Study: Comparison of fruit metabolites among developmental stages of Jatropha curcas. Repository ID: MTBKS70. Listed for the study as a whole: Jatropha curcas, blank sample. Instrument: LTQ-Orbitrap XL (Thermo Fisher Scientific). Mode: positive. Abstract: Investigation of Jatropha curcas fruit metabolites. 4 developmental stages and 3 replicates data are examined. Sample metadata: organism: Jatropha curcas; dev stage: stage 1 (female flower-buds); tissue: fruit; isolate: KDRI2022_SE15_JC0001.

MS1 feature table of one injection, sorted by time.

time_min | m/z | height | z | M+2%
24.37 | 371.170 | 1.4e5 | - | -
24.37 | 271.081 | 1.4e5 | - | -
24.37 | 461.110 | 1.4e5 | - | -
24.37 | 1013.507 | 1.0e5 | 2 | -
24.37 | 684.286 | 9.5e4 | 1 | -
24.37 | 713.286 | 8.6e4 | - | -
24.37 | 451.155 | 8.5e4 | 1 | -
24.37 | 215.084 | 7.6e4 | - | -
24.37 | 438.233 | 7.0e4 | - | -
24.40 | 811.062 | 2.4e5 | 1 | 9
24.40 | 637.249 | 1.1e5 | 1 | -
24.40 | 998.110 | 1.0e5 | 1 | -
24.40 | 426.164 | 8.0e4 | 2 | -
24.47 | 305.065 | 5.0e5 | 1 | -
24.50 | 585.123 | 3.5e5 | 1 | -
24.50 | 207.101 | 8.5e4 | - | -
24.50 | 548.233 | 7.8e4 | - | -
24.50 | 851.218 | 7.8e4 | 1 | -
24.53 | 275.091 | 2.0e5 | - | -
24.53 | 185.081 | 1.2e5 | - | -
24.53 | 725.186 | 7.7e4 | 1 | -
24.56 | 577.134 | 6.8e4 | - | -
24.63 | 774.151 | 3.9e5 | 1 | 9
24.63 | 813.114 | 1.1e5 | 1 | 10
24.63 | 1000.163 | 6.7e4 | 1 | -
24.63 | 235.175 | 6.6e4 | - | -
24.63 | 235.186 | 6.5e4 | - | -
24.69 | 225.076 | 1.0e5 | - | -
24.69 | 141.959 | 6.8e4 | - | -
24.72 | 647.124 | 9.8e4 | 1 | -
24.72 | 401.086 | 7.3e4 | - | -
24.72 | 439.069 | 6.7e4 | - | -
24.75 | 665.134 | 2.0e5 | 1 | 5
24.75 | 628.317 | 7.2e4 | - | -
24.79 | 323.221 | 3.1e5 | 1 | -
24.79 | 373.149 | 6.5e4 | - | -
24.82 | 275.091 | 3.3e5 | 1 | -
24.82 | 435.128 | 1.2e5 | 1 | -
24.85 | 617.113 | 1.9e5 | 1 | -
24.85 | 466.264 | 1.1e5 | 1 | -
